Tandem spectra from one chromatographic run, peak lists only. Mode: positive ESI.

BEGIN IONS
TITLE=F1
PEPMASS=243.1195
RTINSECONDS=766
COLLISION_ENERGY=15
115.0511 871
118.0494 384
119.0604 999
163.0943 384
171.0900 435
171.1017 359
172.0623 640
173.1231 359
184.1118 666
226.0795 768
END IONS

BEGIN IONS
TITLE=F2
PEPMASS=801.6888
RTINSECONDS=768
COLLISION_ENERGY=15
125.0700 47
284.0139 59
324.7820 63
346.3816 80
446.1836 45
517.0486 52
575.3188 47
578.5966 50
688.4443 61
707.0914 50
740.4424 56
755.3276 113
799.5082 50
801.6882 999
END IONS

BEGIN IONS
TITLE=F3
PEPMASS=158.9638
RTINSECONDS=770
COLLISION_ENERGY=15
142.0656 999
143.0693 635
END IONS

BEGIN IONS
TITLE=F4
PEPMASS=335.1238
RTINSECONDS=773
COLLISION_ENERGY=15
109.0249 642
184.9788 410
195.2184 303
199.1331 999
200.8663 500
213.1092 303
220.1287 375
END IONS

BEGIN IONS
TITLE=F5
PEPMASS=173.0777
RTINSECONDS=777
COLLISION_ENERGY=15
106.0696 999
117.0569 973
131.0580 605
132.0676 421
142.0795 920
145.0851 421
158.0699 447
END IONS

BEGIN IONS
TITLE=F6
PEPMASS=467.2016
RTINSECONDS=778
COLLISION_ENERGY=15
135.0029 67
198.9647 345
202.1889 112
226.7701 61
242.9496 83
243.9527 89
311.0844 100
311.0920 94
333.1274 61
344.0403 61
355.0775 781
356.0859 70
421.4644 67
467.2024 999
END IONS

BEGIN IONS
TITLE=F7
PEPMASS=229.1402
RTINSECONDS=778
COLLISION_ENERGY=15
110.0746 475
114.0910 569
133.0965 624
145.0793 524
148.0867 475
159.1039 575
162.1022 496
173.0697 475
173.1073 974
174.1282 999
189.1154 999
211.1172 549
213.1136 849
229.1409 874
END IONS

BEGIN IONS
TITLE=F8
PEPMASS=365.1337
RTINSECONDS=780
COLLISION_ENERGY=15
139.1616 343
140.0565 843
172.1138 500
185.0746 640
186.8413 357
226.8423 999
257.1791 515
259.1621 328
274.2887 453
283.2834 406
283.8944 343
303.2519 312
312.7328 375
350.3973 671
END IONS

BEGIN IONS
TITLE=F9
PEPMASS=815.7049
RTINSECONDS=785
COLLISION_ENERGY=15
301.9270 48
311.7473 52
387.6979 47
401.7480 43
514.1370 50
554.4144 54
559.4633 57
573.4841 74
591.7431 47
618.7270 56
636.0912 47
672.4077 44
716.0571 63
815.7045 999
END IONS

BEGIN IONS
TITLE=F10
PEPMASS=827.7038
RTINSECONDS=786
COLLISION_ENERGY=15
226.9465 56
316.8020 114
341.1758 60
371.1534 82
377.9099 90
411.6610 73
539.7922 58
554.7674 62
571.4210 62
599.4930 112
602.9159 62
673.2773 71
769.5487 69
827.7050 999
END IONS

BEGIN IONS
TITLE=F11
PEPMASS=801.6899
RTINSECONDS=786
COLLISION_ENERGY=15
243.9371 45
313.1687 63
495.4351 61
503.3659 45
537.4844 68
541.1133 57
545.4489 48
545.4622 78
596.9014 49
635.5980 55
643.8871 55
649.1038 53
736.9217 53
801.6844 999
END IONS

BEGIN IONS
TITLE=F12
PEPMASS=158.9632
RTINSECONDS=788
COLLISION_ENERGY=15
126.8484 964
143.0730 999
144.0562 620
145.0876 651
146.0726 482
148.0764 551
END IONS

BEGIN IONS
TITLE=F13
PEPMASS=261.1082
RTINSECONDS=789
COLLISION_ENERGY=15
129.9161 292
130.0020 999
135.0405 306
146.0819 400
162.1421 230
171.0910 307
220.1078 230
221.1624 277
242.0922 261
243.1597 230
245.2008 277
261.1103 230
END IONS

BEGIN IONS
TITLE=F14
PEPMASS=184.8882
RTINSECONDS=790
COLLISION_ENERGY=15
106.0373 832
119.0721 999
143.0833 791
145.0889 958
154.0654 791
170.8487 746
END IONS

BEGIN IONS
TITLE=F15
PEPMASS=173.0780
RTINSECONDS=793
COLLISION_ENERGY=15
104.0485 487
116.0630 628
119.0744 243
127.0555 999
129.0685 282
142.0487 333
143.0780 683
144.0773 640
147.0821 589
157.0909 299
159.0917 410
160.0877 551
161.0830 359
163.1827 218
END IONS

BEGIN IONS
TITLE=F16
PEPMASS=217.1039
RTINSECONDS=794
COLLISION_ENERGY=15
105.0451 852
107.0664 881
108.0693 411
111.9901 999
132.0699 793
146.0821 999
153.1004 470
161.0771 441
174.1125 940
187.0940 470
202.0787 470
217.1052 662
END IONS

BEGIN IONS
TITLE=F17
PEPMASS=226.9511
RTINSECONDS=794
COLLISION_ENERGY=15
100.0773 569
103.9349 296
105.0423 508
107.0617 541
134.0974 488
146.0953 447
148.0836 999
148.0881 853
149.0946 366
157.0868 386
201.1027 366
212.0920 325
212.2348 345
213.1139 345
END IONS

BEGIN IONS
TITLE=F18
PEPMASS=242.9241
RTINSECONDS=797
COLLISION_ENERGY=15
107.0605 530
107.9660 649
129.0726 510
134.0991 428
142.0693 693
161.0838 918
163.0973 897
189.1158 530
199.1007 530
205.1340 449
222.7535 999
224.1116 510
226.0893 489
228.1678 673
END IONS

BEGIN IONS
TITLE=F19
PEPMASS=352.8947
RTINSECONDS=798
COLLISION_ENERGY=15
124.0892 778
148.0870 999
149.0690 143
189.1128 305
190.0998 214
213.1205 337
215.1441 305
226.0488 188
230.1427 519
231.1235 753
254.1373 487
279.1178 396
298.1874 143
313.1742 221
END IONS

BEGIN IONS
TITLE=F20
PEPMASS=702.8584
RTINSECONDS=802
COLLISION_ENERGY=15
186.9243 370
210.9547 214
214.9179 999
251.1306 222
344.8728 419
420.3697 210
428.0028 354
475.5237 230
542.1666 181
560.3361 226
587.3617 226
627.6003 189
657.5837 177
690.2981 226
END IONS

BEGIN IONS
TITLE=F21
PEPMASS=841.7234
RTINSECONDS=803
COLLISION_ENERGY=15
214.9160 999
344.8740 227
399.0892 148
474.8293 240
502.6765 218
543.3887 209
615.0754 188
680.8276 222
693.8672 231
699.2991 161
704.6703 183
726.1299 179
735.2614 170
767.0463 144
END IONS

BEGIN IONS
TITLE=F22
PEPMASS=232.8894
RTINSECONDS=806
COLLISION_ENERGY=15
105.9475 381
107.9318 206
123.9409 218
132.9039 526
134.9062 999
138.0593 454
150.9157 190
150.9442 445
158.8905 263
175.9341 281
176.8839 245
190.8630 200
195.9241 218
195.9386 190
END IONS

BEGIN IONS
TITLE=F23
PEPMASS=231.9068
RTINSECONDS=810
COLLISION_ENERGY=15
103.9635 395
109.0039 583
127.8852 375
132.9024 999
134.8898 793
136.9680 416
144.9049 708
150.9166 728
154.8773 473
166.9300 603
167.9177 541
174.1326 520
201.0514 541
218.1098 477
END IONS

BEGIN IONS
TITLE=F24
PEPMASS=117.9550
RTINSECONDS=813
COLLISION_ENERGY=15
109.2220 999
END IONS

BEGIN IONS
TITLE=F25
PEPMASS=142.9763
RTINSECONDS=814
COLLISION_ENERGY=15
102.0123 999
115.0540 673
131.9610 285
END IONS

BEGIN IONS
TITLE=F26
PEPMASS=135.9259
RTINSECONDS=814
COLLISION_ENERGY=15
110.8022 999
122.6460 414
END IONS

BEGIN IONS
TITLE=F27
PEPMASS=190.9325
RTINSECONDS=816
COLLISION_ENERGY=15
104.9586 659
107.0485 999
107.9591 187
108.9603 286
132.0816 224
132.9534 210
135.0452 398
148.0883 336
150.9317 199
169.0908 311
END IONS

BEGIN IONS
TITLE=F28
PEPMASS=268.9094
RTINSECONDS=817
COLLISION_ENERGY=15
130.9093 360
133.9051 439
145.9060 360
148.9203 475
152.8976 901
165.8890 328
166.0880 377
166.9321 360
172.9309 508
178.0776 999
184.9358 426
190.9447 475
192.8810 426
217.1138 475
END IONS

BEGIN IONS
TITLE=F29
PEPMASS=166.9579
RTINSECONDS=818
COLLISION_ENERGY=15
132.3907 639
141.8624 799
157.9134 999
END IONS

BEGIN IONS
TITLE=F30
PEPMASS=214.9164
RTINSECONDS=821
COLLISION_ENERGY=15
112.9237 814
114.9713 462
116.9308 905
125.9858 370
125.9969 333
129.1045 999
131.8995 347
131.9290 351
136.9847 370
140.9166 366
143.9474 349
154.9781 365
173.9105 555
203.9329 384
END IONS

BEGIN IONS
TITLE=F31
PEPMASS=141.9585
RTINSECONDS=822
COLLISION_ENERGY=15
114.9799 999
END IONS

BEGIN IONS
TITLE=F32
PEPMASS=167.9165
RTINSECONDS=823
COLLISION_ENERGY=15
102.9688 483
107.9480 725
112.9558 999
113.0238 258
130.9658 242
END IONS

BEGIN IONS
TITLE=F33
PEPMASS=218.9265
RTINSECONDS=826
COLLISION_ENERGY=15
116.9332 395
118.9198 999
120.9495 643
120.9541 696
121.0336 318
133.9136 263
136.9341 615
138.9642 906
139.1816 230
144.8676 329
151.9222 505
153.0724 241
156.9719 241
194.9077 450
END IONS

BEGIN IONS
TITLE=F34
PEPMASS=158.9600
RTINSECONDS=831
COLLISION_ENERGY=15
101.9512 999
END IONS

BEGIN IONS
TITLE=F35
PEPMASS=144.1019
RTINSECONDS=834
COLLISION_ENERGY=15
102.0134 553
144.1019 999
END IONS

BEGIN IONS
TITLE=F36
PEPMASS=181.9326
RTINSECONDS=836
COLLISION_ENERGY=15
103.9325 933
106.9487 531
116.9333 619
117.9594 780
124.8964 593
128.8740 468
138.9893 905
149.9062 531
174.1052 999
179.8430 968
END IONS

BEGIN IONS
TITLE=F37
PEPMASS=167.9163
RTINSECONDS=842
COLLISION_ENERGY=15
111.4613 430
112.9541 493
120.1866 999
128.0515 215
130.9565 190
145.4644 303
END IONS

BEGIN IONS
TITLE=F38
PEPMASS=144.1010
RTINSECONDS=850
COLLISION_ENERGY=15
144.1002 999
END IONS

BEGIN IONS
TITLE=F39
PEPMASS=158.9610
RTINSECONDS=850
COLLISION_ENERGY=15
100.9331 785
103.0386 892
103.1393 999
END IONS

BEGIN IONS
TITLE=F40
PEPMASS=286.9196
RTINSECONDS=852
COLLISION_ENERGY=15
120.9734 69
160.8827 77
166.9371 77
192.8689 432
209.8716 999
210.8724 214
210.8814 286
210.9490 75
211.8705 104
223.8700 80
227.8820 843
229.8730 127
250.8995 83
268.9102 93
END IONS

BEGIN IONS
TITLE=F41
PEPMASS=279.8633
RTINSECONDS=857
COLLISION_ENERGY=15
135.9130 259
141.0698 280
148.9220 392
180.9174 248
180.9225 322
182.9275 299
192.8699 261
198.9286 560
201.0454 999
209.8710 503
233.8159 271
240.0284 383
242.8383 336
273.8941 243
END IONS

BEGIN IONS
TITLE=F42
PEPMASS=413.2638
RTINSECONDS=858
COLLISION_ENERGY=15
214.9195 460
241.9128 342
249.8405 460
262.8051 552
265.8520 342
283.8104 999
293.8295 516
301.8135 618
307.8016 381
321.8377 355
323.7194 460
330.9951 789
357.7623 368
380.9728 460
END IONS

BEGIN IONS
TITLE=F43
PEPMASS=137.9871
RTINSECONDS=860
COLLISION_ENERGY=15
103.3286 586
113.4603 999
122.1150 723
END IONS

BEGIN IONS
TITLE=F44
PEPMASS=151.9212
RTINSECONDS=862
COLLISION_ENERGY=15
113.9600 633
143.8772 999
END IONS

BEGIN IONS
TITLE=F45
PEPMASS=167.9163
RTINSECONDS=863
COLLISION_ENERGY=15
112.9570 999
138.8338 271
152.0571 305
END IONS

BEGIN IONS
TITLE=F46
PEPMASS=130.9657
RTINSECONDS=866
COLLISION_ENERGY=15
104.0507 999
END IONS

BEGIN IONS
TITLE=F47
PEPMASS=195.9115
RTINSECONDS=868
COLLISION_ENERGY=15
118.9174 294
120.9519 886
120.9565 358
136.9290 456
138.9597 999
160.9163 368
163.1836 386
173.0758 456
186.8054 561
END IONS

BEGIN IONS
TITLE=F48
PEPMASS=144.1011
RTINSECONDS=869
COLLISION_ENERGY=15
144.1020 999
END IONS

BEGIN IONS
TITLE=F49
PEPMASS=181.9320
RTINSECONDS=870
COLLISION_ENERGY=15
104.9581 272
118.9196 618
133.4173 999
END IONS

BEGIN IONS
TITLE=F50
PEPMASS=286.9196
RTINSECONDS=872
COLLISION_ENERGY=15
166.9338 125
189.8757 64
198.8635 62
209.8731 999
210.8696 79
210.8792 120
211.8623 96
211.8672 57
227.8832 317
229.8707 172
229.9109 59
243.7839 62
245.8973 88
250.8996 169
END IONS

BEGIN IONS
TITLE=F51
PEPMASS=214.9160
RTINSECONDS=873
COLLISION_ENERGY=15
111.8925 263
116.9294 298
118.9150 333
118.9241 421
127.8661 298
132.9045 263
133.9104 403
136.9305 648
137.0118 631
157.0624 596
169.8847 491
171.9216 280
172.8831 315
176.9591 999
END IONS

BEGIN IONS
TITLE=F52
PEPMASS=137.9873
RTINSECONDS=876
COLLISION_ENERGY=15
106.1094 999
113.1637 731
END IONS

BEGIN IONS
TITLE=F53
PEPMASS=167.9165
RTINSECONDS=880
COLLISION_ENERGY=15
100.9319 155
144.0465 211
149.7297 255
152.0471 411
161.4346 999
END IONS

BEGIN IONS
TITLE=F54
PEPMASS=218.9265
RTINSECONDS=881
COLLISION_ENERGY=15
118.9173 270
118.9224 222
122.9476 205
130.9223 408
132.9068 698
133.9120 233
136.9314 311
143.8560 205
149.0299 192
150.9135 739
172.9067 999
198.9264 356
203.0843 534
END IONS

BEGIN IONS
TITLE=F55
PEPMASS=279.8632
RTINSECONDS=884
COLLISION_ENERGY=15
111.8904 207
128.8932 207
131.0098 226
152.1405 283
168.9164 254
169.9215 368
171.0320 537
172.9318 310
180.9147 302
198.8680 264
198.9287 999
199.8694 273
201.0493 641
266.8364 236
END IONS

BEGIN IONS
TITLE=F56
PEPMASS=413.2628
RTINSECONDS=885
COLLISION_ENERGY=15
206.9044 999
233.8624 430
249.8319 847
279.7957 480
283.8119 607
285.8155 506
301.8034 379
311.8260 681
315.8497 519
328.2297 468
330.8465 670
338.7563 455
353.7566 569
355.7588 569
END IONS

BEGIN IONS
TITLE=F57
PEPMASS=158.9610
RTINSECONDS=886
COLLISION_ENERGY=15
115.0512 999
131.0824 874
134.0048 666
END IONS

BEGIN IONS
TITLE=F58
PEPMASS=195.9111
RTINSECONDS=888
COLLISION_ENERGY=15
107.0508 342
120.9527 243
127.9015 341
132.9044 728
136.9269 571
138.9515 243
138.9645 999
139.9220 314
139.9504 427
140.0672 214
153.9077 371
156.9612 214
157.9595 400
157.9797 285
END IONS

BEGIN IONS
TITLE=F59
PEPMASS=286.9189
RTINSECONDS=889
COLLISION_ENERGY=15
164.9275 55
172.8600 61
192.8641 56
192.8688 194
206.8267 61
208.9444 57
209.8712 999
209.8766 268
209.9893 54
210.8722 75
227.8826 364
228.8828 130
229.8761 92
250.8995 63
END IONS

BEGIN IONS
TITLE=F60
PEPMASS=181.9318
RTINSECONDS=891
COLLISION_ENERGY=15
115.5767 999
122.9160 428
133.8720 400
135.3872 400
142.3670 742
155.0296 657
172.4237 999
END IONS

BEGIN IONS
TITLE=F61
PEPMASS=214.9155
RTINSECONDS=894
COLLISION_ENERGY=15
118.9232 318
119.9690 340
123.1150 500
134.9413 340
136.9298 386
138.9002 590
162.0531 999
162.9609 954
165.9226 340
176.8918 406
END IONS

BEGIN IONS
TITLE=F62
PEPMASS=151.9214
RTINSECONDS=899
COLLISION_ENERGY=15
104.8353 444
107.0480 865
113.9672 351
116.9296 400
129.7523 999
END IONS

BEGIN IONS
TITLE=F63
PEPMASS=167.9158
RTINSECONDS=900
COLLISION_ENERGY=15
120.9541 999
122.6271 437
156.0817 387
END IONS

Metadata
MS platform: Waters SYNAPT G2-S
